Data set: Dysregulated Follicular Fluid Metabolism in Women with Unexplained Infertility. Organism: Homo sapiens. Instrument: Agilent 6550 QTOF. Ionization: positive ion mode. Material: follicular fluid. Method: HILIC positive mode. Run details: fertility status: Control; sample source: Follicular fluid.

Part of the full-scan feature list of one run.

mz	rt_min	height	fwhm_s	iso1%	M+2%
526.336	5.10	9.0e3	80	47	-
483.298	5.10	8.2e3	70	-	-
485.104	5.10	6.8e3	31	-	-
467.299	5.10	6.7e3	84	-	-
481.312	5.10	5.6e3	54	-	-
588.299	5.10	5.5e3	31	-	-
186.122	5.10	5.4e3	252	-	-
363.237	5.10	4.9e3	58	-	-
616.327	5.10	4.8e3	31	-	-
241.164	5.10	4.8e3	249	-	-
538.340	5.10	4.7e3	84	-	-
354.230	5.10	4.5e3	65	-	-
168.111	5.10	4.4e3	243	-	-
391.275	5.10	4.0e3	50	-	-
327.718	5.10	3.9e3	43	-	-
215.148	5.10	3.8e3	159	-	-
513.346	5.10	3.6e3	32	-	-
425.276	5.10	3.6e3	50	-	-
216.132	5.10	3.5e3	187	-	-
365.222	5.10	3.5e3	82	-	-
593.374	5.10	3.3e3	31	-	-
624.409	5.10	3.2e3	15	-	-
565.375	5.10	3.2e3	50	-	-
356.273	5.10	3.1e3	43	-	-
539.347	5.10	3.1e3	31	-	-
286.186	5.10	2.9e3	24	-	-
427.296	5.18	7.5e3	40	-	-
267.134	5.18	6.7e3	51	-	-
311.210	5.18	6.1e3	133	-	-
355.240	5.18	5.8e3	58	-	-
383.238	5.18	5.2e3	96	-	-
218.200	5.18	5.1e3	23	-	-
837.381	5.18	5.0e3	27	-	-
809.349	5.18	4.9e3	27	-	-
136.060	5.18	4.4e3	43	-	-
509.312	5.18	4.1e3	82	-	-
637.416	5.18	3.8e3	55	-	-
511.119	5.18	3.8e3	15	-	-
419.271	5.18	3.7e3	47	-	-
422.239	5.18	3.7e3	58	-	-
491.311	5.18	3.3e3	32	-	-
434.280	5.18	3.3e3	23	-	-
383.752	5.18	3.2e3	23	-	-
391.754	5.18	3.0e3	43	-	-
381.752	5.18	3.0e3	43	-	-
482.262	5.18	3.0e3	65	-	-
666.430	5.18	2.9e3	19	-	-
389.752	5.18	2.9e3	47	-	-
470.092	5.23	8.8e3	40	-	-
293.150	5.23	6.0e3	94	-	-
597.387	5.23	4.9e3	49	-	-
411.272	5.23	4.8e3	63	-	-
384.758	5.23	4.2e3	51	-	-
320.711	5.23	4.0e3	72	-	-
484.308	5.23	4.0e3	72	-	-
438.274	5.23	3.6e3	40	-	-
307.166	5.23	3.6e3	75	-	-
541.359	5.23	3.5e3	23	-	-
441.290	5.23	3.4e3	23	-	-
318.297	5.23	3.4e3	223	-	-
157.096	5.23	3.3e3	197	-	-
478.078	5.30	8.7e3	32	-	-
698.134	5.30	5.7e3	23	-	-
127.085	5.30	5.3e3	194	-	-
480.310	5.30	4.9e3	19	-	-
477.308	5.30	4.8e3	24	-	-
652.412	5.30	4.1e3	70	-	-
370.241	5.30	3.6e3	27	-	-
318.713	5.30	3.5e3	55	-	-
582.377	5.30	3.4e3	35	-	-
348.232	5.30	3.4e3	40	-	-
459.295	5.30	3.3e3	24	-	-
284.170	5.30	3.2e3	258	-	-
433.282	5.30	3.2e3	61	-	-
714.598	5.30	3.1e3	15	-	-
367.241	5.30	3.1e3	23	-	-
254.139	5.30	3.1e3	27	-	-
440.790	5.30	2.9e3	24	-	-
143.080	5.35	8.7e3	51	-	-
360.095	5.35	8.2e3	24	-	-
405.099	5.35	8.0e3	24	-	-
596.393	5.35	7.9e3	35	-	-
568.361	5.35	7.9e3	38	-	-
218.082	5.35	7.8e3	47	-	-
393.117	5.35	5.9e3	40	-	-
420.274	5.35	5.4e3	51	-	-
266.115	5.35	4.5e3	68	-	-
542.349	5.35	4.5e3	35	-	-
411.226	5.35	4.5e3	68	-	-
349.238	5.35	4.5e3	54	-	-
305.062	5.35	4.3e3	69	-	-
176.072	5.35	4.1e3	16	-	-
198.122	5.35	4.0e3	243	-	-
690.148	5.35	3.9e3	23	-	-
283.192	5.35	3.7e3	65	-	-
396.256	5.35	3.6e3	47	-	-
379.102	5.35	3.6e3	16	-	-
418.273	5.35	3.5e3	46	-	-
447.797	5.35	3.4e3	31	-	-
318.145	5.35	3.4e3	35	-	-
